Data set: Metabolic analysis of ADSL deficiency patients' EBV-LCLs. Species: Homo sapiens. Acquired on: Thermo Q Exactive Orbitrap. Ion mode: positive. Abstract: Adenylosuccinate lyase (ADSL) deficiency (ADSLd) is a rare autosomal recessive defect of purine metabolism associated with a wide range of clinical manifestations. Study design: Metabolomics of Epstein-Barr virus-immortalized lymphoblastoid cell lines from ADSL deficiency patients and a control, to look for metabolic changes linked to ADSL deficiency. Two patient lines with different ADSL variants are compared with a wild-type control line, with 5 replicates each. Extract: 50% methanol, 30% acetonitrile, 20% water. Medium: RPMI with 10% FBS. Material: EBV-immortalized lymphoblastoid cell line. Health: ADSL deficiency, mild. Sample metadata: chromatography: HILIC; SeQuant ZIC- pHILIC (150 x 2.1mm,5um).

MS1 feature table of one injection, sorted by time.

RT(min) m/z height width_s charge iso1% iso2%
2.75 115.050 7.2e4 6 - - -
2.77 332.331 4.1e5 19 - - -
2.77 128.071 3.1e5 52 - - -
2.77 244.154 2.7e5 13 - - -
2.77 266.139 1.1e5 14 - - -
2.77 197.117 1.0e5 102 - - -
2.79 111.044 1.1e5 30 - - -
2.79 546.488 7.1e4 23 - - -
2.81 348.028 8.1e4 13 - - -
2.83 333.335 1.2e5 11 - - -
2.83 134.027 8.9e4 9 - - -
2.83 238.165 7.4e4 23 - - -
2.86 157.170 4.9e5 229 - - -
2.86 370.368 1.4e5 23 - - -
2.86 296.051 1.0e5 23 - - -
2.88 164.092 7.8e5 11 - - -
2.88 180.066 2.6e5 22 - - -
2.88 127.050 1.8e5 79 - - -
2.88 284.331 1.8e5 23 - - -
2.88 274.910 1.7e5 56 - - -
2.88 184.097 1.6e5 29 - - -
2.88 360.047 1.4e5 48 - - -
2.88 256.059 1.4e5 64 - - -
2.88 296.918 1.0e5 56 - - -
2.88 186.222 9.9e4 23 - - -
2.88 165.102 8.1e4 14 - - -
2.88 611.184 7.5e4 72 - - -
2.90 318.900 1.1e5 40 - - -
2.90 483.408 9.0e4 80 - - -
2.90 240.102 8.7e4 6 - - -
2.90 372.383 8.3e4 22 - - -
2.90 453.188 7.5e4 18 - - -
2.92 245.113 1.8e5 11 - - -
2.92 176.038 1.7e5 22 - - -
2.92 186.124 1.4e5 49 - - -
2.92 187.999 8.1e4 69 - - -
2.94 74.096 5.7e5 106 - - -
2.94 402.358 4.3e5 24 1 34 -
2.94 233.152 1.0e5 11 - - -
2.96 173.081 1.1e5 43 - - -
2.96 115.075 8.3e4 49 - - -
2.98 434.312 3.1e5 10 - - -
2.98 90.055 1.7e5 23 - - -
2.98 109.076 1.3e5 45 - - -
2.98 180.159 1.2e5 51 - - -
2.98 117.091 8.7e4 30 - - -
2.98 237.123 7.7e4 28 - - -
2.98 172.110 7.2e4 52 - - -
3.00 273.167 3.5e5 5 - - -
3.00 120.102 3.2e5 8 - - -
3.00 215.125 2.7e5 6 - - -
3.00 222.122 1.4e5 22 - - -
3.00 107.070 1.3e5 70 - - -
3.00 229.141 1.2e5 10 - - -
3.00 220.107 1.1e5 20 - - -
3.00 212.033 1.1e5 53 - - -
3.00 355.368 9.4e4 29 - - -
3.00 181.122 9.2e4 43 - - -
3.00 209.154 7.8e4 46 - - -
3.00 211.108 7.4e4 14 - - -
3.02 86.096 6.6e5 9 - - -
3.02 100.112 4.3e5 208 - - -
3.02 245.095 2.5e5 22 - - -
3.02 212.084 1.6e5 27 - - -
3.02 239.089 1.2e5 57 - - -
3.02 275.258 1.1e5 59 - - -
3.02 100.039 9.0e4 14 - - -
3.02 223.169 8.8e4 28 - - -
3.02 208.097 8.0e4 20 - - -
3.02 183.078 7.6e4 22 - - -
3.05 146.081 5.2e5 37 - - -
3.05 200.173 2.0e5 259 - - -
3.05 332.005 1.6e5 106 - - -
3.05 182.102 9.1e4 22 - - -
3.05 202.922 7.7e4 47 - - -
3.07 132.066 4.2e5 29 - - -
3.07 97.991 1.3e5 85 - - -
3.07 416.212 1.0e5 20 - - -
3.07 430.071 9.0e4 42 - - -
3.07 182.056 8.1e4 22 - - -
3.11 219.174 3.1e5 302 - - -
3.11 187.058 1.6e5 24 - - -
3.11 115.123 1.5e5 101 - - -
3.13 174.992 9.6e4 40 - - -
3.13 238.074 8.5e4 23 - - -
3.13 257.113 7.8e4 8 - - -
3.15 251.000 4.1e5 224 - - -
3.15 174.076 1.8e5 30 - - -
3.15 358.050 1.4e5 69 - - -
3.15 199.091 1.1e5 25 - - -
3.15 182.081 9.1e4 40 - - -
3.17 479.191 8.0e4 9 - - -
3.19 162.076 2.6e5 30 - - -
3.19 309.204 9.6e4 39 - - -
3.19 188.027 8.2e4 14 - - -
3.21 114.066 8.3e5 6 - - -
3.21 98.984 3.1e5 32 - - -
3.21 288.225 1.3e5 101 - - -
3.21 258.109 1.2e5 13 - - -
3.21 342.337 1.1e5 38 - - -
3.21 199.180 8.1e4 52 - - -
3.21 200.092 7.2e4 30 - - -
3.24 139.018 4.6e5 121 - - -
3.24 353.116 1.4e5 28 - - -
3.24 178.107 1.1e5 18 - - -
3.24 214.144 7.8e4 10 - - -
3.26 112.051 1.5e5 23 - - -
3.28 168.946 3.5e5 64 - - -
3.28 214.107 7.5e4 33 - - -
3.30 156.066 3.3e5 23 - - -
3.32 144.927 1.8e5 66 - - -
3.32 164.067 1.1e5 77 - - -
3.32 120.066 1.0e5 35 - - -
3.32 125.060 9.3e4 23 - - -
3.34 139.050 1.5e5 25 - - -
3.34 149.100 8.4e4 46 - - -
3.36 136.048 8.6e5 5 - - -
3.36 141.066 6.9e5 26 1 8 -
3.36 96.044 1.4e5 14 - - -
3.36 197.129 8.3e4 15 - - -
3.36 260.149 7.8e4 6 - - -
3.36 101.074 7.7e4 16 - - -
3.38 258.170 4.1e5 13 1 12 -
3.42 114.055 2.3e5 33 - - -
3.42 148.060 1.3e5 16 - - -
3.42 182.081 9.5e4 34 - - -
3.42 89.079 7.3e4 74 - - -
3.42 362.023 7.2e4 23 - - -
3.42 432.068 7.1e4 32 - - -
3.45 114.099 7.4e4 10 - - -
3.47 249.107 1.4e5 9 - - -
3.47 219.137 9.9e4 12 - - -
3.47 114.033 9.7e4 10 - - -
3.49 325.154 2.9e5 14 - - -
3.49 352.198 1.4e5 11 - - -
3.49 155.093 9.6e4 10 - - -
3.49 85.027 8.4e4 9 - - -
3.49 223.169 7.8e4 18 - - -
3.51 115.063 4.9e5 11 - - -
3.51 177.075 2.8e5 14 - - -
3.51 115.087 2.8e5 10 - - -
3.51 146.118 2.5e5 12 - - -
3.51 152.022 2.3e5 11 - - -
3.51 137.069 1.8e5 9 - - -
3.51 105.954 9.9e4 62 - - -
3.51 117.091 8.8e4 28 - - -
3.51 442.064 8.7e4 6 - - -
3.53 229.272 1.5e5 40 - - -
3.53 159.065 9.6e4 21 - - -
3.55 372.186 1.4e5 29 - - -
3.55 151.087 8.8e4 87 - - -
3.55 520.332 7.1e4 39 - - -
3.57 229.155 3.2e5 15 - - -
3.57 235.129 1.3e5 11 - - -
3.59 228.269 8.6e5 43 - - -
3.59 166.072 5.6e5 13 - - -
3.59 158.118 4.2e5 16 - - -
3.59 147.113 1.6e5 24 - - -
3.59 175.108 1.5e5 13 - - -
3.59 145.061 1.2e5 11 - - -
3.59 100.039 8.6e4 21 - - -
3.59 172.153 8.5e4 8 - - -
3.61 186.076 2.0e5 95 - - -
3.61 188.035 1.1e5 13 - - -
3.61 179.107 7.3e4 11 - - -
3.65 210.050 1.6e5 15 - - -
3.65 250.043 1.4e5 15 - - -
3.65 126.066 8.4e4 40 - - -
3.68 189.073 2.9e5 15 - - -
3.68 203.103 2.1e5 31 - - -
3.68 159.076 1.4e5 21 - - -
3.68 212.104 1.4e5 102 - - -
3.68 139.050 1.4e5 13 - - -
3.68 144.081 1.1e5 19 - - -
3.68 101.074 8.4e4 10 - - -
3.68 432.068 7.2e4 29 - - -
3.70 103.054 2.9e5 18 - - -
3.70 178.086 2.1e5 28 - - -
3.70 118.065 1.8e5 19 - - -
3.70 190.086 1.1e5 16 - - -
3.70 159.113 8.2e4 28 - - -
3.70 149.060 7.6e4 14 - - -
3.70 316.014 7.3e4 8 - - -
3.70 158.092 7.1e4 11 - - -
3.70 149.071 7.1e4 50 - - -
3.74 207.113 2.8e5 18 - - -
3.74 242.284 1.6e5 34 - - -
3.74 166.079 1.0e5 13 - - -
3.74 166.081 9.2e4 8 - - -
3.74 206.102 8.2e4 72 - - -
3.76 239.106 8.2e5 28 - - -
3.76 326.146 1.2e5 14 - - -
3.76 171.103 7.4e4 19 - - -
3.78 181.122 7.6e4 21 - - -
3.80 139.050 1.5e5 10 - - -
3.80 242.158 1.3e5 68 - - -
3.80 226.068 1.3e5 112 - - -
3.80 250.118 8.0e4 30 - - -
3.80 123.040 7.8e4 53 - - -
3.80 338.161 7.7e4 19 - - -
